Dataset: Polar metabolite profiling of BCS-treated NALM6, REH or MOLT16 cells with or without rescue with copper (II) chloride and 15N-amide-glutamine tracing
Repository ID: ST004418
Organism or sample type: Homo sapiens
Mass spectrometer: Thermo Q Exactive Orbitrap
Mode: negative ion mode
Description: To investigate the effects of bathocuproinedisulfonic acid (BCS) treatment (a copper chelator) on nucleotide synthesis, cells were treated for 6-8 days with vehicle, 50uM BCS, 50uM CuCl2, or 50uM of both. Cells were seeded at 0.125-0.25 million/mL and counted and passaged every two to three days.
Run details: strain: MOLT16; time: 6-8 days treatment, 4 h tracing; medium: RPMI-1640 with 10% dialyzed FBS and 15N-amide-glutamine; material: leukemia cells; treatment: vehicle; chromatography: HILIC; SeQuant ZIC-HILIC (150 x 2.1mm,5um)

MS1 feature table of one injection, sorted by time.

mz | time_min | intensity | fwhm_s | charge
93.035 | 8.23 | 1.8e5 | 10 | -
329.063 | 8.25 | 1.7e5 | 16 | -
366.997 | 8.25 | 1.2e6 | 25 | -
293.069 | 8.25 | 5.8e5 | 10 | -
307.067 | 8.25 | 5.6e5 | 10 | -
153.032 | 8.25 | 5.3e5 | 23 | -
262.019 | 8.25 | 5.3e5 | 12 | 1
338.078 | 8.25 | 4.9e5 | 12 | -
249.043 | 8.25 | 4.9e5 | 14 | -
371.029 | 8.25 | 4.1e5 | 9 | -
101.004 | 8.25 | 3.2e5 | 9 | -
176.058 | 8.25 | 3.2e5 | 10 | -
73.029 | 8.25 | 2.5e5 | 17 | -
96.978 | 8.25 | 2.5e5 | 32 | -
377.035 | 8.25 | 2.4e5 | 18 | -
515.035 | 8.25 | 2.4e5 | 11 | -
123.010 | 8.25 | 2.1e5 | 12 | -
310.057 | 8.25 | 2.0e5 | 6 | -
307.189 | 8.25 | 1.8e5 | 15 | -
355.106 | 8.25 | 1.5e5 | 10 | -
258.023 | 8.27 | 3.5e5 | 9 | -
135.026 | 8.27 | 1.9e6 | 6 | -
117.021 | 8.27 | 1.6e6 | 9 | -
349.040 | 8.27 | 1.5e6 | 13 | -
71.014 | 8.27 | 1.5e6 | 7 | -
354.069 | 8.27 | 8.2e5 | 13 | -
135.024 | 8.27 | 5.4e5 | 7 | -
105.009 | 8.27 | 4.3e5 | 16 | -
325.096 | 8.27 | 4.2e5 | 14 | -
351.055 | 8.27 | 2.5e5 | 12 | -
365.013 | 8.27 | 2.0e5 | 11 | -
353.019 | 8.27 | 1.8e5 | 6 | -
489.057 | 8.27 | 1.7e5 | 4 | -
485.031 | 8.27 | 1.5e5 | 10 | -
364.058 | 8.27 | 1.5e5 | 12 | -
343.034 | 8.29 | 3.2e5 | 12 | -
104.008 | 8.30 | 1.9e6 | 13 | -
299.062 | 8.30 | 1.6e6 | 9 | -
329.073 | 8.30 | 1.3e6 | 9 | 1
321.046 | 8.30 | 1.1e6 | 18 | -
487.041 | 8.30 | 4.8e5 | 7 | -
106.997 | 8.30 | 4.4e5 | 13 | -
459.046 | 8.30 | 3.4e5 | 7 | 1
318.987 | 8.30 | 3.4e5 | 6 | -
295.013 | 8.30 | 2.8e5 | 7 | -
366.971 | 8.30 | 2.4e5 | 15 | -
455.116 | 8.30 | 2.1e5 | 6 | -
337.019 | 8.30 | 1.6e5 | 4 | -
394.010 | 8.30 | 1.4e5 | 20 | -
318.996 | 8.30 | 1.4e5 | 4 | -
227.203 | 8.30 | 1.4e5 | 6 | -
341.019 | 8.32 | 2.2e6 | 12 | 1
291.084 | 8.32 | 1.9e6 | 16 | 1
313.024 | 8.32 | 1.6e6 | 8 | -
271.068 | 8.32 | 1.0e6 | 8 | -
162.971 | 8.32 | 8.7e5 | 7 | -
262.062 | 8.32 | 8.3e5 | 8 | -
245.044 | 8.32 | 7.4e5 | 11 | -
101.005 | 8.32 | 6.6e5 | 9 | -
293.050 | 8.32 | 6.5e5 | 8 | -
103.001 | 8.32 | 4.3e5 | 12 | -
367.989 | 8.32 | 4.0e5 | 15 | 1
155.001 | 8.32 | 3.8e5 | 7 | -
326.073 | 8.32 | 3.4e5 | 10 | -
391.002 | 8.32 | 2.9e5 | 9 | -
247.027 | 8.32 | 2.8e5 | 13 | -
103.032 | 8.32 | 2.6e5 | 7 | -
324.099 | 8.32 | 2.2e5 | 9 | -
364.057 | 8.32 | 2.0e5 | 4 | -
233.156 | 8.32 | 1.9e5 | 4 | -
315.035 | 8.32 | 1.9e5 | 17 | -
347.074 | 8.32 | 1.8e5 | 3 | -
272.042 | 8.32 | 1.7e5 | 4 | -
392.025 | 8.32 | 1.7e5 | 16 | -
351.074 | 8.32 | 1.5e5 | 3 | -
325.024 | 8.32 | 1.4e5 | 6 | -
226.048 | 8.32 | 1.4e5 | 6 | -
418.996 | 8.34 | 5.7e5 | 10 | -
341.975 | 8.35 | 3.6e5 | 11 | 1
161.028 | 8.35 | 3.2e5 | 6 | -
185.970 | 8.35 | 3.0e5 | 16 | -
664.119 | 8.35 | 2.5e5 | 10 | -
217.049 | 8.35 | 2.4e5 | 7 | -
325.059 | 8.35 | 2.1e5 | 17 | -
512.042 | 8.35 | 2.1e5 | 13 | -
287.041 | 8.35 | 2.1e5 | 4 | -
484.095 | 8.35 | 2.0e5 | 20 | -
390.069 | 8.35 | 1.7e5 | 10 | -
279.041 | 8.37 | 3.2e5 | 10 | -
373.062 | 8.37 | 1.7e5 | 7 | -
118.053 | 8.37 | 2.3e6 | 23 | -
163.081 | 8.37 | 6.2e5 | 7 | -
259.058 | 8.37 | 3.1e5 | 12 | -
157.125 | 8.37 | 2.6e5 | 7 | -
461.106 | 8.37 | 2.5e5 | 15 | -
508.034 | 8.37 | 2.1e5 | 10 | -
450.090 | 8.37 | 1.5e5 | 13 | -
87.009 | 8.40 | 2.2e6 | 7 | -
135.038 | 8.40 | 1.7e6 | 13 | -
134.989 | 8.40 | 1.6e6 | 13 | -
